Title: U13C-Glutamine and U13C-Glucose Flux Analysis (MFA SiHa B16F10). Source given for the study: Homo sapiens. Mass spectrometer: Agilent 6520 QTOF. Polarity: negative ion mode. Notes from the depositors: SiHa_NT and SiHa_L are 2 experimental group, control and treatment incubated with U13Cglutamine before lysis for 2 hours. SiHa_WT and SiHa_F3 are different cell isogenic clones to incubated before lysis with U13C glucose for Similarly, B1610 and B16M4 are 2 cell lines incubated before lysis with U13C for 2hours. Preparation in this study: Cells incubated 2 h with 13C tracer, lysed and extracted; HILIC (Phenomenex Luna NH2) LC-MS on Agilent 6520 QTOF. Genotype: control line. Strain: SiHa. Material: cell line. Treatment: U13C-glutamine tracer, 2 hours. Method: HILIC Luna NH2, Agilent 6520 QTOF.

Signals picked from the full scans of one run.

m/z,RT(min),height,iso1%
675.791,25.67,1.1e3,-
316.874,25.67,1.0e3,-
340.895,25.68,2.2e3,-
803.769,25.68,1.2e3,-
270.879,25.70,2.8e3,22
330.848,25.70,2.1e3,-
270.935,25.70,1.3e3,-
382.905,25.70,1.0e3,-
708.777,25.72,1.9e3,-
254.906,25.73,3.1e3,-
595.800,25.73,3.0e3,-
390.964,25.73,1.6e3,-
623.827,25.73,1.4e3,-
408.825,25.75,1.5e3,-
736.767,25.75,1.5e3,-
576.820,25.75,1.3e3,-
438.884,25.75,1.3e3,-
516.817,25.77,2.0e3,-
196.994,25.77,1.4e3,-
175.957,25.82,1.9e3,-
628.745,25.87,1.6e3,-
537.806,25.88,2.8e3,-
355.859,25.88,1.1e3,-
312.985,25.90,3.2e3,-
640.782,25.90,2.9e3,-
177.036,25.90,1.8e3,-
561.812,25.90,1.7e3,-
150.937,25.90,1.2e3,-
983.009,25.90,1.1e3,-
837.746,25.92,1.5e3,-
503.836,25.92,1.1e3,-
348.859,25.93,1.4e3,-
215.914,25.93,1.2e3,-
516.817,25.95,2.1e3,-
198.952,25.95,1.7e3,-
313.900,25.97,1.4e3,-
275.106,25.97,1.4e3,-
390.815,25.97,1.2e3,-
450.786,25.98,1.0e3,-
512.793,26.02,1.4e3,-
157.945,26.03,1.0e3,-
512.796,26.08,1.6e3,36
358.878,26.08,1.4e3,-
254.956,26.08,1.4e3,-
438.888,26.08,1.1e3,-
392.847,26.12,1.9e3,-
390.964,26.12,1.7e3,-
514.944,26.12,1.2e3,-
408.824,26.15,1.6e3,-
438.880,26.15,1.2e3,-
382.903,26.17,1.2e3,-
659.790,26.18,1.3e3,-
362.898,26.18,1.3e3,-
272.881,26.18,1.3e3,-
390.812,26.18,1.2e3,-
372.954,26.18,1.1e3,-
733.769,26.20,1.7e3,-
794.737,26.20,1.0e3,-
715.762,26.22,1.1e3,-
516.811,26.23,2.4e3,-
408.827,26.23,1.7e3,-
611.789,26.23,1.2e3,-
787.756,26.23,1.1e3,-
812.748,26.25,1.6e3,-
417.870,26.27,1.4e3,-
555.814,26.27,1.2e3,-
698.765,26.28,1.5e3,-
132.936,26.28,1.1e3,-
438.882,26.30,1.2e3,-
334.143,26.30,1.1e3,-
350.906,26.32,1.2e3,-
296.883,26.33,1.8e3,-
698.758,26.33,1.6e3,-
307.080,26.33,1.1e3,-
614.784,26.35,1.7e3,-
434.834,26.35,1.3e3,-
254.956,26.35,1.3e3,-
330.898,26.35,1.3e3,-
544.842,26.37,1.3e3,-
157.946,26.37,1.1e3,-
814.745,26.37,1.1e3,-
120.039,26.38,1.0e3,-
514.947,26.40,1.2e3,-
743.758,26.40,1.1e3,-
503.833,26.40,1.0e3,-
595.792,26.42,3.0e3,-
516.800,26.42,2.6e3,-
452.818,26.42,2.2e3,-
256.876,26.42,1.2e3,-
582.811,26.42,1.2e3,-
196.993,26.42,1.0e3,-
374.854,26.43,2.4e3,-
362.895,26.43,1.4e3,-
215.913,26.43,1.3e3,-
648.809,26.45,1.4e3,-
450.796,26.45,1.0e3,-
598.819,26.47,1.6e3,-
562.828,26.47,1.3e3,-
734.770,26.48,2.9e3,-
270.883,26.48,2.3e3,-
